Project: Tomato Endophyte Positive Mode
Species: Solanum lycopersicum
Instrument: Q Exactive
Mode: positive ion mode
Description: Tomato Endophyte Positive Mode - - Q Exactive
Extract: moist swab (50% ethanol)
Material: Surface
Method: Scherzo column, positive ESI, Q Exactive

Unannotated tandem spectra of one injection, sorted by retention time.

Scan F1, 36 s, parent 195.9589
[81.0338:3]
[91.0543:4]
[93.0701:10]
[115.9643:4]
[135.0442:6]
[136.0475:9]
[137.0478:3]
[138.0665:3]
[148.0759:3]
[150.0916:3]
[154.9318:5]
[172.9427:59]
[178.0868:6]
[190.9535:100]
[190.9851:3]
[195.9592:4]

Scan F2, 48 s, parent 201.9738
[84.9599:6]
[134.9990:9]
[135.9998:46]
[153.0096:6]
[154.0104:29]
[162.9940:7]
[163.9949:50]
[173.9792:7]
[190.9890:9]
[191.9899:100]
[201.9742:11]

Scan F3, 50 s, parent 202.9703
[88.9528:32]
[106.9633:7]
[118.9859:5]
[136.9966:46]
[155.0072:25]
[164.9916:46]
[174.9756:7]
[192.9866:100]
[202.9707:11]

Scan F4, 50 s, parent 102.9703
[71.9522:3]
[84.9598:100]
[102.9703:29]

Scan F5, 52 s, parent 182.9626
[86.9928:3]
[105.0035:4]
[116.9884:10]
[134.9991:100]
[144.9833:6]
[153.0097:55]
[162.9941:95]
[172.9783:6]

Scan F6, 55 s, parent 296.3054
[84.9599:47]
[102.9706:11]
[120.9810:14]
[140.1437:92]
[176.9388:33]
[183.1863:12]
[190.9895:12]
[193.9482:14]
[194.9491:12]
[204.9331:21]
[218.9846:23]
[221.9422:13]
[222.9443:16]
[232.9287:61]
[234.9620:7]
[249.9359:21]
[250.9390:47]
[296.3058:100]

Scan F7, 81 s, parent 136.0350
[76.9333:7]
[91.0544:5]
[94.9437:5]
[97.0078:21]
[99.0034:21]
[108.0810:3]
[111.0234:4]
[113.0190:35]
[117.9596:6]
[122.0194:100]
[132.9642:5]
[136.0353:24]

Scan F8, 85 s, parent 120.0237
[78.9309:4]
[78.9973:12]
[96.9414:4]
[97.0078:100]
[102.0132:5]
[102.0915:9]
[120.0238:91]

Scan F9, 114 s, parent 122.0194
[78.9974:4]
[80.9453:1]
[94.0653:2]
[95.0493:1]
[97.0078:39]
[99.0035:4]
[104.0085:2]
[105.0701:10]
[116.9664:17]
[120.0240:2]
[122.0194:100]

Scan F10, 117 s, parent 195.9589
[93.0701:3]
[136.0478:5]
[137.0478:4]
[138.0667:4]
[150.0918:4]
[154.9322:5]
[172.9428:59]
[178.0862:3]
[190.9534:100]
[190.9853:4]
[195.9594:5]

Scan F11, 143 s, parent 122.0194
[78.9973:5]
[80.9452:3]
[94.0654:2]
[97.0078:41]
[99.0035:4]
[104.0089:2]
[105.0696:1]
[116.9664:22]
[120.0236:2]
[122.0195:100]

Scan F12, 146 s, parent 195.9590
[93.0701:6]
[135.0438:4]
[136.0479:8]
[137.0480:4]
[154.9321:5]
[172.9429:58]
[190.9535:100]
[190.9843:3]
[195.9592:6]

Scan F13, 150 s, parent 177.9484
[91.0544:53]
[119.0493:100]
[150.0553:15]
[172.9426:25]

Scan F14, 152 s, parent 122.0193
[78.9974:5]
[80.9452:2]
[94.0653:2]
[97.0078:39]
[99.0034:5]
[104.0085:2]
[105.0699:2]
[116.9663:20]
[120.0238:2]
[122.0194:100]

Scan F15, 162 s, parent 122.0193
[78.9973:5]
[79.0547:1]
[80.9453:2]
[94.0653:2]
[95.0494:1]
[97.0078:38]
[99.0033:4]
[104.0086:2]
[105.0701:1]
[116.9663:18]
[122.0194:100]

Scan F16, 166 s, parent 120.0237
[78.9308:6]
[78.9974:11]
[96.9412:4]
[97.0078:100]
[102.0129:6]
[102.0916:17]
[114.9711:5]
[120.0239:95]

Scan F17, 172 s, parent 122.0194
[78.9975:5]
[80.9305:1]
[80.9454:3]
[94.0653:2]
[97.0078:38]
[99.0036:4]
[104.0087:2]
[105.0702:1]
[116.9664:19]
[120.0238:2]
[122.0195:100]

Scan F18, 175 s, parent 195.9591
[93.0700:8]
[135.0446:4]
[136.0479:8]
[137.0482:3]
[154.9319:5]
[172.9429:62]
[190.9536:100]
[190.9849:3]
[195.9589:6]

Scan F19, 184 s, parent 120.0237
[78.9309:6]
[78.9974:11]
[96.9414:4]
[97.0079:100]
[102.0133:4]
[102.0916:14]
[103.0543:6]
[114.9710:4]
[120.0239:90]

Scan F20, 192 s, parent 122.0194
[78.9973:5]
[80.9454:3]
[94.0652:2]
[97.0078:39]
[99.0033:4]
[104.0089:2]
[105.0701:8]
[116.9664:18]
[120.0240:2]
[122.0195:100]

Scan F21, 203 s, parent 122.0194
[78.9974:4]
[79.0545:1]
[80.9306:1]
[80.9455:2]
[94.0654:2]
[95.0494:1]
[97.0078:39]
[99.0035:5]
[104.0088:2]
[105.0701:22]
[116.9664:18]
[120.0238:2]
[122.0195:100]

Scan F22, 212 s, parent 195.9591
[93.0702:8]
[135.0446:4]
[136.0479:8]
[137.0482:4]
[138.0665:3]
[154.9322:6]
[172.9430:63]
[190.9536:100]
[190.9849:3]
[195.9594:6]

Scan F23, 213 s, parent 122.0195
[78.9975:5]
[79.0545:1]
[80.9455:2]
[94.0652:2]
[95.0491:1]
[97.0079:39]
[99.0034:4]
[104.0089:2]
[105.0702:25]
[116.9664:20]
[120.0239:2]
[122.0195:100]

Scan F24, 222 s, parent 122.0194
[78.9975:4]
[80.9451:3]
[94.0654:2]
[97.0078:42]
[99.0035:4]
[104.0089:2]
[105.0701:4]
[116.9664:20]
[120.0237:2]
[122.0195:100]

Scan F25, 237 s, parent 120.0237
[78.9310:3]
[78.9974:13]
[96.9416:5]
[97.0079:100]
[102.0133:5]
[102.0916:14]
[103.0546:8]
[114.9712:4]
[120.0239:93]

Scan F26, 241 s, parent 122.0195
[78.9973:4]
[80.9453:1]
[94.0654:1]
[97.0079:36]
[99.0036:4]
[104.0090:1]
[116.9664:17]
[120.0236:2]
[122.0195:100]

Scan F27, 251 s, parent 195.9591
[93.0702:8]
[135.0447:4]
[136.0477:8]
[136.9315:4]
[137.0482:4]
[154.9421:15]
[172.9416:19]
[172.9543:100]
[178.0865:3]
[190.9268:18]
[190.9535:50]
[190.9650:24]
[192.9646:3]

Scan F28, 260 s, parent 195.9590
[93.0701:8]
[135.0443:5]
[136.0479:9]
[137.0480:5]
[138.0665:3]
[154.9306:5]
[154.9436:6]
[172.9430:55]
[172.9539:19]
[178.0865:3]
[190.9254:5]
[190.9527:100]
[195.9579:5]

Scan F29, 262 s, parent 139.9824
[74.0968:3]
[80.9453:9]
[94.0653:8]
[98.9558:3]
[98.9844:3]
[116.9661:100]
[122.0603:4]
[139.9824:36]

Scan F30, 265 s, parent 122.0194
[78.9974:6]
[80.9454:2]
[94.0655:1]
[97.0079:42]
[99.0035:5]
[104.0089:1]
[105.0702:1]
[116.9664:22]
[120.0240:2]
[122.0195:100]
